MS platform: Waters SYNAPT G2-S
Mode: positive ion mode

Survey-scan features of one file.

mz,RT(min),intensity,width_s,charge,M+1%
358.222,3.97,2.6e3,15,-,-
136.932,3.97,1.1e3,212,-,-
429.170,3.97,8.6e2,28,-,-
187.127,3.97,4.5e2,24,-,-
183.115,3.97,3.9e2,45,-,-
309.082,3.97,3.8e2,32,-,-
235.132,4.05,2.3e3,17,-,-
399.162,4.05,1.1e3,35,-,-
317.136,4.05,5.8e2,57,-,-
165.069,4.05,3.8e2,37,-,-
233.074,4.05,3.7e2,37,-,-
331.117,4.11,9.4e2,37,-,-
184.885,4.11,4.9e2,25,-,-
219.175,4.11,4.0e2,42,-,-
213.923,4.11,3.8e2,25,-,-
175.149,4.19,1.8e3,13,-,-
221.079,4.19,1.6e3,73,-,-
397.146,4.19,1.4e3,37,-,-
459.127,4.19,5.2e2,32,-,-
215.106,4.19,4.8e2,45,-,-
453.208,4.25,2.5e3,28,-,-
105.071,4.33,3.0e3,15,-,-
435.126,4.33,3.0e3,24,1,25
209.116,4.33,2.9e3,15,-,-
219.138,4.33,2.7e3,15,-,-
141.019,4.33,2.6e3,33,-,-
163.113,4.33,2.6e3,24,-,-
177.128,4.33,2.4e3,28,-,-
123.081,4.33,2.4e3,25,1,13
223.132,4.33,2.3e3,37,-,-
421.145,4.33,2.3e3,15,-,-
326.081,4.33,2.2e3,20,-,-
201.127,4.33,2.2e3,15,-,-
159.117,4.33,2.0e3,28,-,-
165.128,4.33,1.9e3,32,-,-
279.159,4.33,1.9e3,28,-,-
132.081,4.33,1.8e3,24,-,-
143.086,4.33,1.8e3,24,-,-
171.081,4.33,1.8e3,20,-,-
128.062,4.33,1.7e3,28,-,-
407.107,4.33,1.5e3,28,-,-
187.076,4.33,1.3e3,24,-,-
235.096,4.33,1.3e3,35,-,-
321.168,4.33,1.2e3,74,-,-
173.097,4.33,1.2e3,28,-,-
157.102,4.33,1.1e3,40,-,-
189.128,4.33,1.1e3,42,-,-
154.967,4.33,1.0e3,57,-,-
207.138,4.33,1.0e3,37,-,-
217.032,4.33,9.7e2,40,-,-
209.083,4.33,9.6e2,52,-,-
281.137,4.33,8.9e2,37,-,-
155.086,4.33,7.7e2,48,-,-
159.081,4.33,7.7e2,37,-,-
169.101,4.33,7.1e2,37,-,-
391.210,4.33,5.6e2,32,-,-
195.138,4.39,2.6e3,28,-,-
370.107,4.39,1.7e3,15,-,-
233.153,4.39,1.6e3,25,-,-
111.969,4.39,4.4e2,122,-,-
203.071,4.45,2.7e3,37,-,-
469.203,4.45,1.7e3,32,-,-
387.162,4.45,1.3e3,28,-,-
371.202,4.45,8.2e2,44,-,-
301.162,4.53,2.3e3,25,-,-
284.070,4.53,2.3e3,20,-,-
382.070,4.53,2.2e3,20,-,-
445.146,4.53,2.1e3,32,-,-
175.112,4.53,2.0e3,17,-,-
405.085,4.53,1.8e3,33,-,-
266.059,4.53,1.4e3,33,-,-
211.132,4.53,1.3e3,17,-,-
432.125,4.53,1.1e3,33,-,-
167.974,4.53,1.1e3,41,-,-
139.956,4.53,9.5e2,33,-,-
398.086,4.53,7.4e2,33,-,-
126.948,4.53,6.9e2,33,-,-
113.940,4.53,6.4e2,77,-,-
152.986,4.53,6.3e2,89,-,-
147.997,4.53,4.9e2,24,-,-
407.167,4.58,2.0e3,17,-,-
148.112,4.58,1.3e3,17,-,-
415.143,4.58,1.3e3,33,-,-
207.112,4.58,6.6e2,28,-,-
191.933,4.58,3.8e2,41,-,-
297.167,4.66,2.3e3,17,-,-
303.195,4.66,2.1e3,17,-,-
235.132,4.66,1.8e3,21,-,-
291.122,4.66,1.8e3,24,-,-
273.110,4.66,1.4e3,53,-,-
147.081,4.66,1.1e3,20,-,-
433.150,4.66,9.9e2,52,-,-
411.197,4.72,1.8e3,33,-,-
125.987,4.72,1.6e3,306,-,-
269.911,4.72,9.6e2,122,-,-
214.918,4.72,5.1e2,73,-,-
150.915,4.72,4.8e2,60,-,-
192.923,4.72,3.7e2,17,-,-
413.141,4.80,2.5e3,12,-,-
457.202,4.80,2.3e3,15,-,-
